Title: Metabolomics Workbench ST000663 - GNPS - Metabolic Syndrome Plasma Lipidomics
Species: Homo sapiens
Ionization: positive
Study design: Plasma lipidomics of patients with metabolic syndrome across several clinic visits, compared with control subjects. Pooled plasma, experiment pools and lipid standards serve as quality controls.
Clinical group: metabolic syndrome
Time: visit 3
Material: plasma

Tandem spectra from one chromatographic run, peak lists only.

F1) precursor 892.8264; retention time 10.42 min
- 59.0669:15
- 88.1139:168
- 165.0849:6
- 549.5031:5
- 551.5081:47
- 575.3955:16
- 575.5114:11
- 577.5136:167
- 579.5593:16
- 591.3850:5
- 591.4949:5
- 601.5272:27
- 603.5226:27
- 605.5562:85
- 827.6221:13
- 827.6506:48
- 845.6423:13
- 845.6641:91
- 857.6617:29
- 857.7090:97
- 875.7068:33
- 875.7701:13
- 875.8486:26
- 890.8008:20
- 892.8195:999

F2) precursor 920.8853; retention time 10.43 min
- 88.1139:999
- 89.1173:216
- 102.1284:98
- 116.1445:29
- 577.5047:27
- 577.5270:47
- 603.5306:107
- 603.5535:57
- 605.5336:27
- 606.5468:46
- 607.5592:43
- 638.4337:75
- 663.4362:36
- 664.4459:94
- 843.6859:34
- 843.7193:34
- 903.7292:27
- 903.8145:30
- 906.7562:36

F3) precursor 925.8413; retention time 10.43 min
- 203.1803:67
- 269.2265:61
- 270.2306:27
- 287.2371:106
- 288.2399:46
- 313.2532:78
- 314.2574:39
- 339.2892:102
- 340.2932:49
- 341.3044:33
- 576.5058:32
- 577.5186:214
- 578.5211:325
- 601.5197:38
- 602.5231:60
- 603.5338:575
- 604.5380:999
- 623.5014:76
- 624.5037:147
- 625.5171:355
- 626.5219:695
- 627.5314:87
- 628.5366:179
- 651.5311:171
- 652.5355:377
- 890.7628:49
- 908.7762:656
- 922.8231:59

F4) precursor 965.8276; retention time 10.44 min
- 59.0633:95
- 325.2083:8
- 445.3614:39
- 575.4775:21
- 601.5039:11
- 601.5206:72
- 624.4995:6
- 637.4408:22
- 879.7410:87
- 880.7483:504
- 905.7086:72
- 905.7304:20
- 905.7526:20
- 905.7853:13
- 907.7828:33
- 921.6600:45
- 921.6830:20
- 921.7408:27
- 929.7300:7
- 948.6676:27
- 948.7611:20
- 962.7318:7
- 965.8187:999

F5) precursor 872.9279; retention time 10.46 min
- 261.2249:24
- 263.2384:45
- 269.2256:26
- 287.2509:24
- 313.2690:31
- 337.2804:20
- 547.4774:27
- 549.4936:36
- 551.5004:167
- 571.6534:20
- 573.4851:293
- 573.5948:25
- 573.6555:28
- 575.5026:999
- 577.5164:191
- 599.5029:811
- 601.5165:244
- 603.5296:33
- 605.5430:45
- 785.5751:29
- 837.7408:26
- 854.6991:43
- 855.7421:260

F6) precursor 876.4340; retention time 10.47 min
- 239.2357:14
- 263.2365:31
- 264.2398:16
- 265.2509:22
- 313.2730:17
- 339.2886:14
- 574.4884:14
- 575.5007:477
- 576.5042:920
- 577.5148:490
- 578.5187:835
- 579.5233:68
- 601.5160:452
- 602.5195:999
- 603.5259:118
- 604.5346:89
- 840.7469:26
- 858.7585:147
- 859.7614:17
- 872.9690:19

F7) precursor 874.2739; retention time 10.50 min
- 263.2367:31
- 265.2542:14
- 313.2715:16
- 339.2864:18
- 573.4819:33
- 575.5001:909
- 576.5165:12
- 577.5177:849
- 579.5297:18
- 600.5098:11
- 601.5171:999
- 603.5314:98
- 839.7361:29
- 857.7543:151

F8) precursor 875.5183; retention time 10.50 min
- 239.2372:17
- 245.2268:15
- 263.2377:43
- 264.2415:11
- 265.2532:28
- 313.2749:29
- 337.2729:12
- 339.2910:27
- 551.5001:13
- 552.5059:10
- 573.4863:28
- 574.4867:24
- 575.5027:999
- 576.5062:768
- 577.5179:915
- 578.5213:694
- 579.5355:18
- 580.5373:13
- 601.5176:980
- 602.5215:833
- 603.5323:116
- 604.5378:92
- 839.7451:12
- 840.7487:24
- 857.7534:77
- 858.7594:149
- 872.9630:14

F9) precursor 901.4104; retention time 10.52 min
- 263.2375:23
- 265.2531:21
- 339.2887:28
- 575.5015:32
- 577.5176:100
- 599.5016:225
- 600.5027:18
- 601.5166:999
- 602.5220:76
- 603.5322:775
- 604.5378:56
- 605.5467:44
- 627.5329:129
- 629.5505:11
- 865.7609:29
- 883.7713:196
- 884.7725:24
- 897.9067:14

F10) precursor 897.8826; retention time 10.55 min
- 88.1144:143
- 184.0707:56
- 250.2393:86
- 265.2524:50
- 549.4603:48
- 551.4902:144
- 553.5129:80
- 563.4983:999
- 565.4953:103
- 565.5212:315
- 565.5410:49
- 575.5009:613
- 577.5189:339
- 589.5110:666
- 589.5298:96
- 591.5353:83
- 599.4850:100
- 600.5009:228
- 600.5265:50
- 600.5980:100
- 600.6188:97
- 600.6354:84
- 603.5308:405
- 605.5483:50
- 810.5756:58
- 810.6093:136
- 879.7848:81
- 897.8951:260

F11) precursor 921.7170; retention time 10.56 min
- 88.0885:33
- 88.1132:999
- 89.1176:128
- 578.5210:91
- 591.5594:106
- 606.5479:64
- 921.7251:979

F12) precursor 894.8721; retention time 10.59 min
- 59.0619:49
- 88.1137:999
- 265.2685:59
- 549.4912:157
- 551.5065:97
- 552.4954:187
- 577.3637:49
- 577.5034:151
- 577.5250:43
- 578.5281:124
- 579.5148:62
- 623.4805:51
- 818.7087:44
- 829.6660:119
- 834.7904:45
- 877.7140:76
- 891.8940:46

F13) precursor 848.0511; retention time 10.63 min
- 184.0694:147
- 548.4645:318
- 548.4882:424
- 548.5158:64
- 549.4865:297
- 550.4817:234
- 551.5054:999
- 573.4781:325
- 574.4825:629
- 575.5162:260
- 576.5052:65
- 576.5300:413
- 579.5336:392
- 601.5251:266
- 760.5557:75
- 760.5878:125
- 830.6514:156
- 830.7133:235
- 830.7592:235
- 830.8112:78
- 830.8344:391

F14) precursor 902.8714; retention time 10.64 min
- 247.2417:10
- 265.2526:44
- 339.2894:31
- 575.5015:48
- 577.5175:83
- 601.5176:205
- 601.5938:14
- 603.5311:999
- 605.1395:19
- 605.5450:207
- 629.5485:132
- 631.5634:12
- 867.7777:17
- 885.7872:136
- 899.9066:30

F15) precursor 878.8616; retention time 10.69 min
- 265.2523:17
- 266.2570:15
- 575.5031:29
- 576.5043:94
- 577.5158:396
- 578.5211:924
- 579.5249:999
- 580.5353:89
- 581.5398:92
- 603.5319:161
- 604.5362:596
- 605.5405:727
- 606.5488:18
- 607.5549:24
- 861.7792:61
- 875.9838:12

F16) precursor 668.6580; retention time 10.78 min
- 135.1161:20
- 147.1166:28
- 148.1197:18
- 149.1312:14
- 161.1316:31
- 162.1352:22
- 175.1476:17
- 176.1500:12
- 189.1633:11
- 203.1786:11
- 215.1781:10
- 233.2257:10
- 234.2294:12
- 243.2093:16
- 244.2132:20
- 257.2256:10
- 258.2292:12
- 259.2400:13
- 260.2439:13
- 288.2765:14
- 369.3508:422
- 370.3545:999
- 371.3579:685

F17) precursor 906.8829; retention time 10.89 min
- 265.2526:20
- 266.2562:12
- 577.5165:229
- 578.5204:73
- 579.5214:70
- 603.5326:177
- 604.5359:556
- 605.5427:850
- 606.5521:821
- 607.5568:999
- 608.5654:50
- 609.5720:66
- 631.5614:31
- 632.5654:81
- 633.5758:247
- 889.8083:62
- 903.9348:28

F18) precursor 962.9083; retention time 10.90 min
- 60.0809:8
- 88.1139:70
- 102.1280:263
- 114.0904:8
- 313.1927:10
- 579.5349:32
- 579.5660:14
- 580.5467:11
- 605.5438:7
- 641.5815:15
- 927.7792:36
- 945.8024:26
- 945.8287:18
- 945.8519:9
- 945.8786:14
- 959.6751:14
- 962.9001:999

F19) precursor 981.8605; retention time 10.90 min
- 286.2947:11
- 287.2304:8
- 291.2283:14
- 341.3072:9
- 341.3294:6
- 600.5146:29
- 605.5369:8
- 605.5626:16
- 606.5556:12
- 623.4946:8
- 625.5226:21
- 633.5733:13
- 634.5630:17
- 634.6004:21
- 655.4989:21
- 656.5054:58
- 659.5957:84
- 660.5937:71
- 680.5581:77
- 681.5651:13
- 682.5613:13
- 682.5941:46
- 684.6035:13
- 964.7236:191
- 964.7567:49
- 964.7950:10
- 964.8364:112
- 981.8640:999

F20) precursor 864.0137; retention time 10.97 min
- 369.3503:17
- 561.7203:12
- 562.5402:12
- 563.5379:550
- 564.5408:999
- 564.6442:12
- 565.5488:11
- 566.5613:42
- 577.5121:133
- 578.5179:239
- 589.5546:358
- 590.5573:812
- 592.5759:17
- 604.5352:57
- 605.5432:14
- 846.7943:260

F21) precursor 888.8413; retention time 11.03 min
- 237.0828:24
- 339.2853:23
- 563.5453:13
- 565.5305:13
- 565.5540:14
- 575.5103:21
- 577.5418:13
- 587.5400:65
- 589.4995:28
- 589.5499:999
- 589.6863:13
- 591.5659:534
- 601.4821:17
- 601.5223:88
- 602.5095:43
- 603.5342:136
- 615.5624:197
- 617.6021:61
- 631.5794:29
- 787.5989:66
- 871.8000:229

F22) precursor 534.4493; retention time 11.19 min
- 55.0202:46
- 88.1159:549
- 116.1431:135
- 373.2598:484
- 397.0565:999
- 411.0934:635
- 427.0793:389
- 439.1573:525
- 499.2092:560
- 517.2390:285
- 517.3930:285
- 517.4131:428
- 517.4316:570

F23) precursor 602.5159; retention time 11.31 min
- 88.1124:582
- 455.3394:43
- 602.5095:999

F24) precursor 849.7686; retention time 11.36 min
- 184.0746:79
- 369.3519:149
- 549.4855:272
- 550.4764:409
- 550.5077:204
- 552.5051:91
- 575.4849:46
- 576.4988:511
- 576.5184:650
- 577.5265:325
- 578.5037:186
- 578.5326:47
- 603.5214:95
- 789.5998:163
- 849.7608:999

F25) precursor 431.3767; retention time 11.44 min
- 88.1148:811
- 165.0893:999
- 167.0693:837
- 167.0939:949
- 206.1225:186
- 371.0449:749

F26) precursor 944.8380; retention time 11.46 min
- 88.1142:30
- 365.3269:16
- 367.3327:15
- 369.3513:131
- 541.4973:14
- 577.5137:24
- 603.5380:34
- 603.5599:15
- 605.5413:15
- 623.5721:221
- 623.5975:31
- 643.5745:24
- 645.5567:26
- 645.5856:17
- 645.6190:198
- 647.5757:524
- 647.6208:18
- 647.6572:12
- 649.5802:25
- 649.6094:13
- 650.0156:12
- 671.6205:42
- 671.6475:29
- 673.6318:18
- 884.5789:14
- 927.8530:46
- 927.8938:31
- 944.8456:999

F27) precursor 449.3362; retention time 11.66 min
- 59.0630:999
- 88.1128:53
- 284.9119:114
- 307.0841:119
- 367.0584:130
- 449.3371:300

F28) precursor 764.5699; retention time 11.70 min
- 102.1278:122
- 184.0717:10
- 253.2480:15
- 327.2865:17
- 340.2866:13
- 491.0623:12
- 579.5352:468
- 592.3545:6
- 623.4869:12
- 729.1425:6
- 746.5392:6
- 764.5634:999

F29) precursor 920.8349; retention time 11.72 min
- 201.1605:12
- 243.2066:14
- 283.2386:11
- 367.3343:34
- 369.3499:85
- 473.4234:18
- 475.4483:12
- 487.4488:15
- 513.4684:12
- 535.4725:26
- 541.5051:21
- 621.5784:11
- 623.5734:999
- 647.5759:151
- 647.6338:27
- 649.5833:11
- 835.6097:12
- 860.4835:12
- 860.5978:27
- 903.8613:10
- 920.8387:614

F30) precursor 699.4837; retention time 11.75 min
- 120.9642:40
- 253.2570:35
- 295.0970:13
- 309.1227:26
- 309.1407:32
- 327.2979:13
- 369.3458:42
- 369.3666:78
- 370.3513:49
- 561.3882:35
- 579.5307:530
- 579.5585:79
- 601.5154:999
- 601.5589:18

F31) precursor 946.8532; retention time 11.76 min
- 175.1494:23
- 203.1842:24
- 257.2273:25
- 367.3402:34
- 369.3508:387
- 391.3874:22
- 535.4533:20
- 543.4670:28
- 561.4928:71
- 563.5405:44
- 575.4969:19
- 577.5181:199
- 604.5393:62
- 605.5146:27
- 605.5422:50
- 623.5768:157
- 645.6236:76
- 647.5043:31
- 647.5750:324
- 647.6321:782
- 649.5913:961
- 651.5933:34
- 673.5876:31
- 673.6441:999
- 675.6405:17
- 929.8254:61
- 929.8860:225
- 929.9236:81

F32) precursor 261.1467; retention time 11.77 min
- 98.9746:548
- 99.9757:110
- 140.0019:43
- 156.9867:138
- 159.0358:139
- 159.9957:999

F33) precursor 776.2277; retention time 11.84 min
- 223.0608:31
- 266.9957:27
- 281.0523:145
- 297.0839:89
- 341.0182:114
- 355.0710:365
- 359.0350:62
- 371.0998:437
- 389.1137:33
- 429.0881:222
- 445.1172:257
- 476.5322:36
- 503.1030:148
- 741.1908:107
- 758.7791:11
- 776.2328:999

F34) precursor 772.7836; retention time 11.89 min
- 125.1303:36
- 184.0725:867
- 279.2284:32
- 475.5265:238
- 492.5427:128
- 707.4637:34
- 755.5705:53
- 755.7618:768
- 772.7922:999

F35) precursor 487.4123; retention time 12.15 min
- 69.0728:52
- 88.1156:110
- 111.1181:82
- 149.1019:48
- 151.0754:125
- 165.0911:732
- 175.0801:52
- 177.0897:145
- 179.0686:167
- 189.0863:64
- 191.1057:54
- 203.1065:456
- 205.1203:112
- 217.1216:207
- 231.1390:178
- 245.1562:73
- 254.9464:50
- 339.0352:194
- 339.0455:72
- 357.0461:88
- 417.3907:64
- 427.3552:863
- 427.3861:97
- 429.3592:65
- 429.3742:129
- 445.3643:403
- 469.2246:68
- 487.4181:999

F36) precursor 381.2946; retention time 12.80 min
- 88.1118:393
- 102.1297:921
- 172.9451:358
- 214.9613:123
- 216.9191:123
- 216.9607:154
- 216.9843:262
- 259.0050:169
- 260.9607:999
- 261.0133:271
- 262.9776:238
- 277.0103:209
- 278.9727:210
- 279.0970:140
- 280.0967:614
- 285.9461:142
- 296.9639:144
- 298.9543:326
- 300.8863:109
- 302.8898:109
- 320.9508:488
- 321.0199:113
- 321.0367:169
- 321.1362:188
- 321.1995:300
- 343.2236:116
- 351.9526:157
- 363.3276:160

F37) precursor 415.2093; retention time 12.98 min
- 88.1137:117
- 89.1159:43
- 102.1295:8
- 119.0881:33
- 190.9070:42
- 354.9453:227
- 357.1455:57
- 415.2082:999

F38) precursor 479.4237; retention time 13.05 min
- 88.1133:999
- 89.1164:228
- 399.3071:14
- 413.2619:13
- 462.2856:13

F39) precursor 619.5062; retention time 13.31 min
- 88.1113:6
- 241.0838:16
- 243.1016:12
- 269.1512:6
- 297.1479:210
- 299.1660:13
- 353.2162:9
- 413.3433:13
- 414.3572:7
- 507.3802:24
- 515.1805:6
- 535.4288:6
- 537.3915:45
- 562.4395:18
- 563.4444:215
- 591.5084:7
- 619.5071:999

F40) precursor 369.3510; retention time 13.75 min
- 81.0708:25
- 91.0515:22
- 95.0862:25
- 109.1006:28
- 135.1211:44
- 147.1159:72
- 149.1336:27
- 161.1309:99
- 164.9540:181
- 173.1369:21
- 175.1488:55
- 178.9586:21
- 182.9633:68
- 189.1628:25
- 192.9611:46
- 215.1791:21
- 243.2149:29
- 248.8957:25
- 265.0354:20
- 266.9778:550
- 287.2628:27
- 308.9906:39
- 309.0408:25
- 309.1663:25
- 311.1266:50
- 327.0684:40
- 352.2063:29
- 369.3515:999

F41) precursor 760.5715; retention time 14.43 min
- 184.0728:207
- 185.0763:11
- 281.0504:7
- 355.0687:11
- 371.1031:7
- 429.0901:7
- 505.1208:6
- 760.5789:999

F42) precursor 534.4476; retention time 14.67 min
- 55.0207:32
- 88.1134:203
- 91.0032:13
- 102.1271:32
- 115.0244:19
- 117.0152:11
- 143.0164:108
- 143.1200:24
- 144.0182:67
- 145.0115:153
- 329.2128:28
- 330.2198:69
- 331.2173:293
- 349.2187:38
- 397.0425:187
- 415.0521:54
- 427.0937:58
- 439.1292:117
- 454.3699:49
- 457.1362:33
- 474.1848:11
- 516.4124:58
- 517.2290:113
- 517.4140:999
- 534.4415:455

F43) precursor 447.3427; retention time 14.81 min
- 88.1147:224
- 149.0240:999
- 167.0302:220
- 263.0172:55
- 280.9698:57
- 282.9641:229
- 282.9807:115
- 298.9772:236
- 308.9975:180
- 333.3040:249
- 342.9880:505
- 343.0177:63
- 345.0176:380
- 345.0412:63
- 350.3254:64
- 365.1413:293
- 386.9512:134
- 387.0239:604
- 387.0342:604
- 387.2039:335
- 447.3450:216

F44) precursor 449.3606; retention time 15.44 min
- 59.0627:999
- 131.0894:11
- 284.9665:11
- 328.8777:23
- 344.9507:23
- 361.0343:24
- 363.1156:12

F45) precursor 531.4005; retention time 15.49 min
- 71.0888:47
- 88.1081:22
- 104.9989:95
- 123.0130:26
- 149.0184:48
- 167.1845:26
- 273.1839:63
- 291.2017:45
- 339.0775:97
- 345.2111:160
- 351.1307:68
- 357.0880:62
- 366.9475:25
- 367.0475:32
- 397.2578:46
- 426.9885:21
- 429.1680:82
- 445.2209:35
- 449.3500:28
- 470.8595:29
- 470.9728:29
- 471.1246:43
- 471.1520:22
- 471.2040:79
- 471.2577:43
- 513.3279:30
- 514.3107:22
- 531.4032:999

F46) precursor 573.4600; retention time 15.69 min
- 59.0624:312
- 88.1128:14
- 182.1877:62
- 183.1892:17
- 183.2025:6
- 413.2668:68
- 415.2661:94
- 453.1758:9
- 513.1762:81
- 513.1902:19
- 513.2098:76
- 522.2974:19
- 556.3405:40
- 573.4636:999

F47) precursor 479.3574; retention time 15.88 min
- 88.1130:999
- 89.1161:220
- 375.2096:10
- 377.0173:22
- 399.3053:14
- 402.2329:14
- 413.2677:12
- 462.2873:10

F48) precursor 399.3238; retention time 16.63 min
- 88.1137:43
- 173.0910:33
- 199.0763:25
- 208.9641:47
- 214.9524:32
- 234.9068:40
- 236.9333:24
- 256.9616:196
- 269.1842:25
- 274.9771:67
- 278.9348:62
- 279.0832:26
- 294.9153:38
- 294.9540:45
- 295.0304:30
- 296.2981:49
- 299.1595:49
- 301.1390:23
- 317.1770:27
- 338.9660:546
- 339.0273:38
- 339.1584:72
- 356.9761:118
- 362.9099:25
- 381.3092:231
- 382.3107:43
- 382.3751:49
- 399.3218:999

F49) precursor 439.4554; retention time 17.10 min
- 88.1136:999
- 102.1286:356
- 105.0281:18
- 214.9505:403
- 227.0245:52
- 256.9654:110
- 258.9420:110
- 274.9710:114
- 319.1912:123
- 336.9119:63
- 352.1081:225
- 352.3600:97
- 379.0136:67
- 379.0700:100
- 379.2040:33
- 379.2156:100
- 422.3257:106
- 422.3562:441
- 439.4581:180

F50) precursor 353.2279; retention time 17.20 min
- 232.9186:15
- 250.9312:7
- 292.9739:11
- 292.9955:8
- 293.0667:6
- 353.2291:999

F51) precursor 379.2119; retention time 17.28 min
- 62.9835:27
- 71.0869:29
- 98.9781:51
- 101.0626:35
- 102.1281:35
- 149.0231:461
- 172.9427:120
- 196.9399:112
- 214.9536:999
- 232.9641:297
- 256.9666:129
- 256.9990:110
- 258.9178:55
- 258.9442:166
- 258.9665:359
- 274.9789:19
- 275.0121:256
- 276.9508:95
- 276.9745:238
- 300.8769:119
- 319.0042:41
